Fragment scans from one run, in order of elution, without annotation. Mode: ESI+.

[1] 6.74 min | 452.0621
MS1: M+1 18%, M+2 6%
97.029;33 / 136.066;1000

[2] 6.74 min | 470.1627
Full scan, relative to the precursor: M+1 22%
70.069;76 / 81.035;76 / 97.032;76 / 110.066;76
128.077;76 / 130.054;294 / 136.064;1000 / 137.069;76
140.035;76 / 142.026;76 / 158.049;76 / 162.026;114
164.083;114 / 170.033;114 / 179.054;190 / 186.034;76
194.105;76 / 208.069;605 / 214.033;76 / 226.080;356
238.081;385 / 243.062;114 / 245.062;114 / 256.089;438
269.068;330 / 274.099;114 / 289.056;114 / 291.076;212
308.107;114 / 311.087;114 / 331.115;114 / 348.077;114
370.072;114 / 386.117;710 / 416.142;152 / 434.139;254

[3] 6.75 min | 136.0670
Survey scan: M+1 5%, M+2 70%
65.014;30 / 67.032;50 / 82.043;30 / 92.027;173
94.041;86 / 109.055;40 / 119.041;1000 / 136.069;243

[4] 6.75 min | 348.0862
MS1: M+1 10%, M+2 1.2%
97.031;61 / 136.067;1000

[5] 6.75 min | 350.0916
97.031;44 / 136.067;1000 / 137.066;52

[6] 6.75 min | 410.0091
46.067;39 / 81.034;39 / 98.027;39 / 99.038;39
104.110;39 / 126.059;39 / 136.067;1000 / 137.068;194
138.073;78 / 142.816;39 / 144.069;39 / 157.170;39
175.039;39 / 177.839;78 / 188.918;39 / 197.991;116
205.056;39 / 212.125;39 / 214.082;39 / 216.003;78
220.894;39 / 225.993;390 / 227.120;39 / 228.206;39
234.112;39 / 244.090;39 / 245.009;39 / 255.300;39
263.046;39 / 268.000;39 / 286.124;39 / 295.980;78
312.017;155 / 330.036;116 / 356.335;78 / 410.009;211

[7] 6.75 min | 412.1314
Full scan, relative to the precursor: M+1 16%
60.081;32 / 86.100;32 / 104.111;1000 / 125.005;53
130.055;42 / 162.026;42 / 184.084;196 / 198.084;32
216.094;119 / 227.996;42 / 234.105;42 / 245.077;42
258.128;123 / 291.076;53 / 320.074;32 / 394.128;67

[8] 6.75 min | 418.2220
70.067;222 / 104.108;333 / 112.089;222 / 116.074;222
136.067;111 / 157.077;222 / 158.098;111 / 162.028;111
169.067;222 / 171.107;111 / 172.108;111 / 175.123;222
184.086;222 / 188.094;111 / 194.101;111 / 196.058;111
197.114;111 / 214.131;111 / 215.113;111 / 216.100;111
223.099;111 / 234.114;111 / 238.085;111 / 247.811;111
254.880;111 / 255.122;222 / 258.103;111 / 272.155;222
306.134;111 / 313.709;111 / 320.076;111 / 323.060;111
361.198;222 / 400.211;333 / 401.187;222 / 418.226;1000

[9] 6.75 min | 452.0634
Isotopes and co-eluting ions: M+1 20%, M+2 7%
97.030;37 / 119.038;55 / 126.062;55 / 136.067;1000
138.062;37 / 186.076;55 / 208.067;37 / 249.118;37
297.166;37 / 298.991;37 / 354.083;37 / 418.232;37

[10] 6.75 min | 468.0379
97.034;33 / 119.012;54 / 136.064;1000 / 158.045;121
235.003;33 / 250.101;33 / 348.082;319 / 370.063;143
386.037;44

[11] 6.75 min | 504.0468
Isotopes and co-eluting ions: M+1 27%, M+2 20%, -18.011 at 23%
69.009;86 / 70.053;86 / 84.034;86 / 97.031;580
126.062;86 / 129.111;173 / 131.070;86 / 136.066;1000
141.107;86 / 151.128;86 / 158.038;86 / 169.100;173
175.013;259 / 183.927;173 / 197.063;86 / 204.097;173
205.056;86 / 214.033;86 / 216.104;86 / 218.937;86
228.176;86 / 250.108;173 / 251.943;86 / 253.001;86
276.169;173 / 301.158;173 / 310.187;259 / 332.966;86
348.106;86 / 350.130;86 / 370.066;259 / 384.197;173
386.026;259 / 389.296;173 / 407.239;173 / 486.263;173

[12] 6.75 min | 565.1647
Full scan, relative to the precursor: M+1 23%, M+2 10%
130.050;31 / 177.038;143 / 209.064;40 / 211.029;123
226.090;50 / 231.049;164 / 235.029;86 / 243.053;43
258.060;245 / 260.082;195 / 265.040;51 / 286.041;120
290.036;51 / 333.089;112 / 361.075;276 / 436.115;1000
490.125;699 / 565.160;256

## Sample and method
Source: Homo sapiens
Mass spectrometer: ABI Sciex 6600 TripleTOF
Study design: Untargeted metabolomics of MCF-7 breast cancer cells comparing control cells with YEATS4 knockdown cells. The study tests how this histone crotonylation reader affects fatty acid metabolism. Pooled QC samples were also run.
Material: breast cancer cells
Genotype: wild type
Strain: MCF-7
This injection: chromatography: Reversed phase; ACQUITY UPLC BEH Amide (100 x 2.1mm,1.7um)
Title: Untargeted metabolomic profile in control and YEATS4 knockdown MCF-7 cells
